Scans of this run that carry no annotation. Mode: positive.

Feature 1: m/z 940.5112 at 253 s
mz|RA (%)
102.055|29
120.082|46
169.094|30
226.121|20
282.145|27
386.189|20
394.213|23
428.244|21
446.259|61
940.509|100

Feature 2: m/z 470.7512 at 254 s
mz|RA (%)
120.078|100
121.081|13
129.099|19
147.110|13
171.108|14
187.101|14
199.102|18
207.109|12
248.155|17
446.249|19

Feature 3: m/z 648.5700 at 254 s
mz|RA (%)
110.069|71
120.078|64
129.099|100
130.048|45
157.130|65
159.089|45
173.124|39
185.125|70
187.106|47
188.068|68

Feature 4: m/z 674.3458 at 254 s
mz|RA (%)
110.070|63
120.081|53
129.099|74
159.110|50
169.093|43
216.092|43
514.774|100
515.278|65
638.298|58
672.365|70

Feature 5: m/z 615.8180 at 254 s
mz|RA (%)
110.068|49
127.085|32
129.100|100
147.114|31
155.079|38
159.085|38
200.134|46
201.120|37
226.153|40
244.089|28

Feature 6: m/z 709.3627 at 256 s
mz|RA (%)
110.069|80
129.099|100
157.094|96
185.088|84
243.132|51
248.117|68
258.139|56
299.179|56
345.170|56
445.244|49

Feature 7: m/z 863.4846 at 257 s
mz|RA (%)
130.054|20
173.135|100
183.156|26
201.131|84
211.152|29
243.114|26
272.172|29
325.200|35
373.223|23
453.267|28

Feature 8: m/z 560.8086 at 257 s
mz|RA (%)
110.076|100
120.085|57
129.107|40
130.090|39
136.067|63
136.079|51
157.109|35
187.074|41
201.130|51
213.096|61

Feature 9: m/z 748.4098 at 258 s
mz|RA (%)
120.085|44
129.068|29
129.107|68
183.158|25
185.099|27
197.143|24
203.109|100
213.096|23
226.127|28
283.150|30

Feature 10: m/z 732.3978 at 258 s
mz|RA (%)
110.076|45
120.084|43
129.106|100
183.157|32
189.097|32
199.124|38
201.131|34
215.147|38
250.138|39
485.246|32

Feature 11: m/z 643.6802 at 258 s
mz|RA (%)
102.059|27
110.076|19
114.060|20
129.107|100
212.147|19
230.162|25
243.107|23
245.086|22
263.149|87
264.154|20

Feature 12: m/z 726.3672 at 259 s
mz|RA (%)
102.059|18
120.085|17
129.107|100
201.094|17
209.098|15
226.127|22
240.142|42
244.139|22
294.193|16
544.229|17

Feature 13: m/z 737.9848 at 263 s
mz|RA (%)
110.072|55
129.101|65
136.073|55
145.061|50
169.094|42
247.074|48
260.086|100
283.177|62
331.128|49
346.141|62

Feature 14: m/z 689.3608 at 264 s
mz|RA (%)
110.073|40
120.081|42
129.101|100
136.072|52
187.073|52
199.106|51
201.124|37
213.088|36
226.155|40
258.104|37

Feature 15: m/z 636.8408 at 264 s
mz|RA (%)
104.053|34
110.071|41
129.102|100
199.070|38
201.121|69
213.088|54
217.082|82
226.157|39
229.119|37
241.134|39

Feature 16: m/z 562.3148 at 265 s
mz|RA (%)
110.073|27
120.080|100
129.102|54
158.089|26
165.101|37
186.089|27
187.107|30
213.083|30
276.133|36
299.169|35

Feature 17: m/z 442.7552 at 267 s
mz|RA (%)
127.086|35
129.101|59
130.086|29
141.100|24
143.081|42
173.126|36
185.092|34
201.122|100
213.085|89
283.173|34

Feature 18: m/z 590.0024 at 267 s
mz|RA (%)
102.056|67
120.080|45
129.102|89
147.114|43
187.106|57
201.124|70
213.087|100
215.101|57
226.154|74
229.118|69

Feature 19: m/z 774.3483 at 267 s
mz|RA (%)
158.044|37
203.068|16
231.059|32
273.071|34
388.097|100
389.099|27
473.181|45
501.181|69
502.180|15
572.217|47

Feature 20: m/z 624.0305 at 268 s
mz|RA (%)
393.970|3
477.987|4
540.005|12
558.014|4
622.029|100

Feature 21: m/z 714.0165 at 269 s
mz|RA (%)
120.081|58
159.078|54
173.132|75
189.085|100
217.080|68
226.154|46
235.107|52
249.121|95
277.116|43
332.107|52

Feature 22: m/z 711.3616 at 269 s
mz|RA (%)
120.080|56
129.102|100
143.081|45
155.079|43
159.074|45
183.149|65
187.105|52
201.124|87
283.144|56
284.130|41

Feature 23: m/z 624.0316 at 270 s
mz|RA (%)
393.970|3
477.988|4
540.004|12
558.014|4
622.029|100

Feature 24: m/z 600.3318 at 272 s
mz|RA (%)
110.071|51
120.082|32
129.102|100
159.076|31
171.115|52
183.148|26
187.106|27
226.158|25
229.118|34
242.149|26

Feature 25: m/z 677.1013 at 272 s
mz|RA (%)
120.079|25
129.102|40
157.132|25
159.088|20
185.127|100
205.097|23
213.087|27
298.214|49
299.217|25
493.716|21

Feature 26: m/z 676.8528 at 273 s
mz|RA (%)
110.069|42
129.102|74
155.083|40
157.133|61
185.090|49
185.128|100
201.120|37
235.118|33
298.211|47
373.175|35

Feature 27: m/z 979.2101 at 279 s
mz|RA (%)
110.070|30
159.078|45
187.070|89
200.102|28
227.103|28
243.137|34
245.077|29
300.154|100
342.128|48
429.196|33

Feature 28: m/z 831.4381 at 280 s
mz|RA (%)
129.102|100
155.080|31
159.091|28
183.147|37
212.102|37
227.106|36
240.103|28
240.129|44
244.160|41
615.810|31

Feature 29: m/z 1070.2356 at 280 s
mz|RA (%)
138.056|22
204.086|51
279.115|26
366.139|30
392.201|17
446.258|100
447.264|17
461.217|18
593.324|22
680.360|26

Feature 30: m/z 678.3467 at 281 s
mz|RA (%)
110.070|51
120.080|69
129.102|71
155.082|45
155.117|63
187.107|66
200.139|100
201.138|38
226.155|37
228.133|36

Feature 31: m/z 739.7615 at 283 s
mz|RA (%)
129.101|73
171.114|42
173.127|29
201.122|51
213.088|33
256.162|37
471.287|34
568.344|100
569.352|41
667.411|34

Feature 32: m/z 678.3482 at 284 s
mz|RA (%)
120.080|80
129.102|100
141.102|62
169.133|47
181.098|34
213.086|76
226.159|38
272.163|46
284.128|52
622.311|40

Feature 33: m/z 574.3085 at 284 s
mz|RA (%)
110.071|49
129.101|75
130.065|27
159.090|100
166.058|36
214.118|29
220.106|42
237.135|83
350.217|36
451.274|29

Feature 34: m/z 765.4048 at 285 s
mz|RA (%)
110.071|46
120.080|31
129.101|100
199.109|28
201.122|36
213.084|29
217.079|32
226.155|30
350.220|32
561.265|34

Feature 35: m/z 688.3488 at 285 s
mz|RA (%)
110.071|43
120.079|47
129.102|100
136.082|34
169.134|39
199.070|35
201.121|46
215.095|34
217.085|35
226.155|40

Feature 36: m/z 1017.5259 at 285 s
mz|RA (%)
169.095|36
191.104|33
219.110|34
270.144|44
332.194|41
341.179|27
359.193|100
360.193|26
827.433|36
927.489|26

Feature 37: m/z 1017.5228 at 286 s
mz|RA (%)
141.100|21
169.098|40
191.103|34
226.118|16
341.183|17
359.191|100
360.196|32
361.201|21
827.411|16
827.458|17

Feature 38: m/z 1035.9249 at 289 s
mz|RA (%)
231.060|34
388.099|75
501.181|100
502.181|26
572.217|79
573.219|29
643.256|75
644.259|26
756.341|30
757.339|28

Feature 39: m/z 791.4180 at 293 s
mz|RA (%)
120.080|56
129.102|100
136.077|48
159.088|55
166.062|40
227.101|50
237.135|65
350.214|42
399.220|42
659.341|48

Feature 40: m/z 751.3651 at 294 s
mz|RA (%)
110.072|49
129.102|100
136.080|50
169.098|28
183.152|38
201.124|34
213.088|31
226.153|49
370.210|28
413.180|30

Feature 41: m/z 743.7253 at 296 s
mz|RA (%)
120.079|43
129.103|100
159.073|34
159.089|65
187.107|37
201.122|46
215.135|34
226.155|53
229.119|37
659.340|51

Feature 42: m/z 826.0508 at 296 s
mz|RA (%)
110.072|57
129.102|100
132.079|43
136.075|45
169.097|37
187.144|28
213.085|46
216.101|28
259.100|33
628.575|30

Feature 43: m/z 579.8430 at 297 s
mz|RA (%)
110.071|39
120.080|45
129.101|100
133.087|55
166.092|48
200.139|33
213.084|38
217.080|35
226.158|47
243.139|38

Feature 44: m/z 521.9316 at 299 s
mz|RA (%)
104.052|33
129.101|39
171.074|58
173.128|100
174.056|43
201.067|63
201.123|29
219.080|79
247.077|62
344.145|48

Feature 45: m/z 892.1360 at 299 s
mz|RA (%)
120.082|29
129.102|100
136.072|31
155.083|25
169.095|24
227.101|34
230.150|37
363.184|24
414.239|34
513.301|27

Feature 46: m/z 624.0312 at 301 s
mz|RA (%)
455.987|3
475.991|3
477.987|5
540.005|13
558.015|3
622.029|100

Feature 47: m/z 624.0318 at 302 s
mz|RA (%)
477.988|4
540.005|11
558.015|3
622.029|100

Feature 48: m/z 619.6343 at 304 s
mz|RA (%)
201.123|18
331.954|12
393.969|22
413.975|14
415.971|12
455.985|19
475.992|22
477.988|36
540.005|100
558.015|30

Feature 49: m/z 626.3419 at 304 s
mz|RA (%)
110.073|5
201.123|5
394.972|5
478.992|6
541.006|12
542.006|5
622.026|5
623.030|100
623.111|7
624.032|39

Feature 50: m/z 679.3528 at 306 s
mz|RA (%)
110.071|39
120.081|29
129.101|46
136.073|37
174.057|37
213.086|33
240.134|44
289.084|37
346.106|100
347.105|29

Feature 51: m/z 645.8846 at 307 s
mz|RA (%)
102.054|49
110.071|82
120.083|59
129.103|97
133.087|67
177.112|100
201.121|64
213.084|90
227.160|47
229.128|73

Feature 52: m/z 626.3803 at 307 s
mz|RA (%)
129.101|11
226.156|5
477.994|6
478.992|5
540.010|5
541.010|15
559.020|5
622.030|12
623.035|100
624.038|38

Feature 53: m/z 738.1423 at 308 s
mz|RA (%)
120.081|84
129.103|100
155.081|38
169.133|49
203.143|39
213.089|58
226.157|71
283.176|46
331.123|38
468.233|44

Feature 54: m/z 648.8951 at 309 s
mz|RA (%)
110.072|44
120.080|73
129.102|61
133.087|100
134.090|31
141.103|41
155.081|34
177.113|48
187.108|32
201.123|32

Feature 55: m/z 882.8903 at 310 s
mz|RA (%)
129.102|21
273.073|30
388.098|100
473.185|27
501.182|58
572.218|84
573.218|23
643.256|43
756.337|23
811.302|24

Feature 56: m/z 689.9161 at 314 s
mz|RA (%)
110.075|42
120.084|52
129.105|100
133.087|68
159.092|37
173.129|35
177.112|62
187.113|34
243.133|34
540.008|36

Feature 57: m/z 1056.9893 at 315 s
mz|RA (%)
104.056|23
129.106|39
149.078|23
187.150|24
215.146|20
229.126|16
243.143|15
260.115|100
373.202|28
520.275|15

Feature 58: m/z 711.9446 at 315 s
mz|RA (%)
110.074|23
120.084|24
129.106|100
136.080|48
149.078|37
186.131|23
187.150|48
215.146|27
260.114|69
373.200|21

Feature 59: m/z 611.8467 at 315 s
mz|RA (%)
110.075|33
120.083|31
129.105|75
136.081|25
159.080|100
187.077|35
187.150|25
240.140|31
260.113|31
300.130|30

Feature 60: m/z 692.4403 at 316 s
mz|RA (%)
110.073|60
120.083|47
129.106|100
130.107|37
147.081|31
159.096|35
201.129|34
255.157|35
540.011|41
612.351|32

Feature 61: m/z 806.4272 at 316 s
mz|RA (%)
104.055|26
120.085|27
129.106|100
130.109|29
132.086|28
136.080|45
169.103|27
185.099|32
227.110|28
515.299|26

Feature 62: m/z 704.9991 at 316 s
mz|RA (%)
110.075|23
120.085|21
129.107|100
136.081|40
149.080|22
186.131|24
187.151|43
215.147|26
260.116|59
373.203|20

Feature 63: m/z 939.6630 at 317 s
mz|RA (%)
129.107|66
149.079|28
187.151|48
215.148|40
243.143|26
260.116|100
300.130|20
373.202|44
401.181|23
668.932|23

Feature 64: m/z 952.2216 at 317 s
mz|RA (%)
104.056|39
129.106|83
187.151|38
201.132|30
215.146|46
260.116|100
261.121|24
300.129|26
373.203|39
401.182|25

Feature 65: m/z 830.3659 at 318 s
mz|RA (%)
102.058|13
120.084|48
129.070|15
129.106|100
136.080|24
159.096|21
173.134|13
233.171|12
240.105|25
358.163|18

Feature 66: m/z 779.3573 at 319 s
mz|RA (%)
110.074|37
120.084|40
129.106|100
136.079|64
149.078|34
187.149|42
201.128|45
215.145|50
260.113|100
373.202|31

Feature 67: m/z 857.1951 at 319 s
mz|RA (%)
102.057|24
104.056|33
129.106|78
136.080|25
149.078|28
187.150|48
214.161|24
215.145|44
260.114|100
373.202|41

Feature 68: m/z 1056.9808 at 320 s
mz|RA (%)
129.105|60
149.077|38
187.150|30
201.128|24
215.145|24
243.137|23
260.112|100
373.200|34
593.332|42
593.833|34

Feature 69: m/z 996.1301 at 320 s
mz|RA (%)
101.072|20
110.073|23
120.084|21
129.105|100
136.080|18
159.095|21
240.103|56
258.115|31
329.154|32
458.197|32

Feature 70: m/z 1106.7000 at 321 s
mz|RA (%)
110.074|24
120.082|20
129.069|16
129.105|100
136.079|16
240.103|52
257.200|16
258.114|27
329.153|52
358.165|15

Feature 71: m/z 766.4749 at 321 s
mz|RA (%)
104.054|17
110.073|21
120.082|48
129.104|100
136.077|38
159.093|16
187.145|20
201.126|20
233.168|18
260.109|28

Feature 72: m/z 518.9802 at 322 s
mz|RA (%)
124.081|24
133.088|100
136.062|34
144.078|46
152.057|27
155.096|32
166.090|49
177.115|68
221.141|30
507.274|24

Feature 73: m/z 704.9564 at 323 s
mz|RA (%)
104.050|40
120.078|39
129.099|100
136.072|68
149.071|34
187.139|53
201.119|43
215.134|38
260.100|76
300.109|36

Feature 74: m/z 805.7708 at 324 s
mz|RA (%)
110.069|20
129.099|35
130.063|21
136.073|100
159.088|42
169.130|19
186.120|13
226.150|13
251.098|14
312.148|14

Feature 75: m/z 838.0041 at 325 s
mz|RA (%)
110.068|21
129.099|49
130.062|19
136.073|100
159.088|38
169.130|27
173.124|16
226.150|16
251.096|16
312.149|16

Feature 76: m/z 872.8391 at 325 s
mz|RA (%)
110.069|17
129.099|36
130.063|14
136.073|100
159.088|36
169.130|20
185.161|17
251.097|14
312.149|17
581.814|13

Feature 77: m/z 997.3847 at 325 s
mz|RA (%)
110.068|27
129.099|82
136.073|100
159.089|36
169.129|22
173.123|20
186.120|17
201.119|24
312.149|23
593.307|20

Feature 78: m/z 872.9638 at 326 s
mz|RA (%)
110.073|19
129.105|48
130.067|20
136.078|100
159.094|45
169.137|21
226.160|17
251.109|18
312.162|19
366.135|18

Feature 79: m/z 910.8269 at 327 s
mz|RA (%)
110.073|18
129.105|42
130.068|15
136.078|100
159.094|62
169.136|22
201.127|14
226.158|15
251.108|16
312.161|18

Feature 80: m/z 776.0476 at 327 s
mz|RA (%)
110.073|19
129.105|38
130.068|24
132.083|14
136.078|100
159.094|48
169.136|18
186.128|12
251.107|18
312.162|16

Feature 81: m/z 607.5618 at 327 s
mz|RA (%)
120.082|90
129.104|48
136.077|69
181.108|59
201.089|48
209.107|100
248.166|93
280.143|59
349.215|74
466.212|48

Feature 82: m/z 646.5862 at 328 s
mz|RA (%)
110.074|54
120.083|50
136.078|100
209.107|23
248.165|43
266.129|32
337.205|31
365.200|27
446.268|54
622.305|36

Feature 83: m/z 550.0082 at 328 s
mz|RA (%)
102.071|26
124.083|14
131.075|11
133.088|100
135.093|13
146.097|15
155.102|12
177.115|16
199.128|12
251.153|11

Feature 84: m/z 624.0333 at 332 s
mz|RA (%)
477.988|6
540.006|12
558.015|4
622.030|100

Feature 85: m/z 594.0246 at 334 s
mz|RA (%)
102.068|43
120.081|52
124.081|44
133.086|100
138.129|22
155.082|22
155.097|43
175.095|22
177.116|27
226.155|27

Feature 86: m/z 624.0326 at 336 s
mz|RA (%)
477.989|4
540.005|11
558.015|4
622.029|100

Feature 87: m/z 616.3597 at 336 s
mz|RA (%)
120.082|51
133.086|100
136.077|42
146.094|56
171.113|49
177.114|41
212.135|39
235.112|45
270.109|41
540.010|58

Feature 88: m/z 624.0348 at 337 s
mz|RA (%)
477.989|5
540.005|12
558.015|4
622.029|100

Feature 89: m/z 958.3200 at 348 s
mz|RA (%)
120.078|70
129.102|100
136.076|83
155.081|49
201.120|40
243.133|93
298.129|46
314.171|91
316.135|47
427.251|47

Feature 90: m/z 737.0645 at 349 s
mz|RA (%)
110.071|42
120.081|58
129.102|100
136.076|52
159.090|51
237.132|83
344.177|46
350.220|45
687.356|42
688.357|45

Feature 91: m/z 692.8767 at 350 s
mz|RA (%)
120.079|87
129.104|95
136.076|100
159.092|41
187.104|39
187.144|44
209.095|45
211.145|36
232.104|44
363.679|38

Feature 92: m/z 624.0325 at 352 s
mz|RA (%)
477.988|5
540.005|12
558.014|4
622.029|100

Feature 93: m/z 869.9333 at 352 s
mz|RA (%)
120.080|100
129.102|78
136.074|44
159.089|66
167.079|34
169.097|31
173.128|34
195.113|34
226.154|34
227.102|38

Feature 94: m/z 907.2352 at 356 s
mz|RA (%)
110.072|46
120.081|100
129.102|99
136.075|60
143.117|40
148.060|34
186.124|29
199.105|27
217.083|27
261.151|27

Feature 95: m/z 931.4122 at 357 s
mz|RA (%)
110.070|43
120.080|79
129.102|69
136.073|100
185.091|38
187.143|51
201.122|50
204.087|46
226.121|36
366.139|37

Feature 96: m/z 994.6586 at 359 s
mz|RA (%)
120.080|85
129.101|100
136.077|82
148.059|49
169.095|54
201.122|50
203.101|46
212.100|48
226.116|57
261.143|60

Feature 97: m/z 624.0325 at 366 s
mz|RA (%)
477.989|5
540.005|13
558.014|5
622.029|100

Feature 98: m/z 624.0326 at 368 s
mz|RA (%)
393.970|3
477.989|4
540.006|11
558.015|3
622.030|100

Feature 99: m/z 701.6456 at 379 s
mz|RA (%)
102.067|58
120.079|31
124.081|28
129.102|26
133.085|100
136.076|35
144.076|35
168.108|24
177.111|69
207.111|27

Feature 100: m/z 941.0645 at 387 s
mz|RA (%)
110.069|24
120.079|49
129.101|100
136.074|79
159.090|77
213.086|29
226.118|45
312.666|21
340.195|19
411.718|23

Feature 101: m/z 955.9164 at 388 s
mz|RA (%)
110.071|37
120.079|75
129.101|100
136.073|59
159.089|51
213.086|60
226.114|43
237.131|53
244.093|41
284.123|43

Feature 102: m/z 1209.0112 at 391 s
mz|RA (%)
110.073|28
120.083|100
129.105|84
136.078|85
185.133|29
189.127|29
219.115|24
284.129|70
684.877|26
685.120|24

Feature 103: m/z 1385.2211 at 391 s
mz|RA (%)
110.073|46
120.084|87
129.105|83
132.105|31
136.078|66
169.098|28
189.126|69
240.101|33
284.129|100
912.825|32

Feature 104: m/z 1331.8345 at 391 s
mz|RA (%)
110.073|32
120.083|100
129.105|97
136.078|69
143.120|37
189.127|50
219.118|31
226.122|34
284.128|63
684.620|28

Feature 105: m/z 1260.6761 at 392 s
mz|RA (%)
110.073|38
120.083|98
129.104|84
132.103|29
136.078|71
143.120|31
189.126|55
284.129|100
656.347|30
731.157|28

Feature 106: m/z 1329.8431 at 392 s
mz|RA (%)
110.073|32
120.083|91
129.106|100
132.104|35
136.079|87
183.152|27
189.127|41
226.123|30
284.130|63
912.493|26

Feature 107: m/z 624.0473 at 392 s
mz|RA (%)
393.978|3
476.003|3
477.998|5
540.017|13
558.026|4
622.043|100

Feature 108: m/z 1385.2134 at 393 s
mz|RA (%)
110.074|47
120.083|87
129.104|96
136.079|100
189.126|63
240.102|40
284.130|89
685.118|34
685.381|32
974.200|36

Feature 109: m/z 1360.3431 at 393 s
mz|RA (%)
110.073|29
120.083|100
129.104|74
132.105|32
136.078|64
189.126|46
284.129|81
684.875|23
912.833|28
974.211|25

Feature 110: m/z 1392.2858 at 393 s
mz|RA (%)
110.073|40
120.083|92
129.106|100
132.103|42
136.078|82
141.105|34
171.117|35
189.126|55
284.128|69
730.907|41

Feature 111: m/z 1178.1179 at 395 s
mz|RA (%)
110.070|29
120.080|97
129.101|100
132.100|23
136.074|48
189.121|30
226.117|28
249.118|25
284.121|36
889.021|26

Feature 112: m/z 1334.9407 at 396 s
mz|RA (%)
110.071|33
120.079|100
129.102|88
132.101|44
136.075|98
189.122|52
240.094|33
284.122|92
713.632|32
731.134|31

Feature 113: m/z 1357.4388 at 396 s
mz|RA (%)
110.069|27
120.079|100
129.101|54
136.074|90
185.089|28
189.122|31
201.123|26
284.120|67
684.859|34
974.186|23

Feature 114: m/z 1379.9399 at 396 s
mz|RA (%)
120.080|100
129.101|94
136.075|62
143.116|39
189.123|42
219.112|41
284.121|73
656.592|47
656.833|42
684.867|41

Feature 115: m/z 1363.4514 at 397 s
mz|RA (%)
110.072|27
120.080|100
129.101|68
136.075|54
189.124|31
191.117|30
219.109|41
284.123|56
912.481|29
974.513|29

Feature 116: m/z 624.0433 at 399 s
mz|RA (%)
393.977|4
476.002|3
477.997|5
540.015|11
558.026|4
622.040|100

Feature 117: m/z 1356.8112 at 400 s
mz|RA (%)
120.082|87
129.105|79
136.078|100
185.095|31
189.127|50
200.105|29
240.100|31
284.129|67
684.876|26
912.823|32

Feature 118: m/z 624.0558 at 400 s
mz|RA (%)
393.986|4
478.007|4
540.026|11
558.036|4
622.053|100

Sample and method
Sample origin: Homo sapiens
Instrument: maXis
Study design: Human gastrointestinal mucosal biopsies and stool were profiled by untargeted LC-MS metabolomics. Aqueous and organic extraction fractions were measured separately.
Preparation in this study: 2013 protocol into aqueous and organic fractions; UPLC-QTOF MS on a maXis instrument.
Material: gastrointestinal mucosal biopsy or stool
Method: aqueous extract, maXis
Title: Human dataset
Tags: Human, Gastrointestinal tract
Accession: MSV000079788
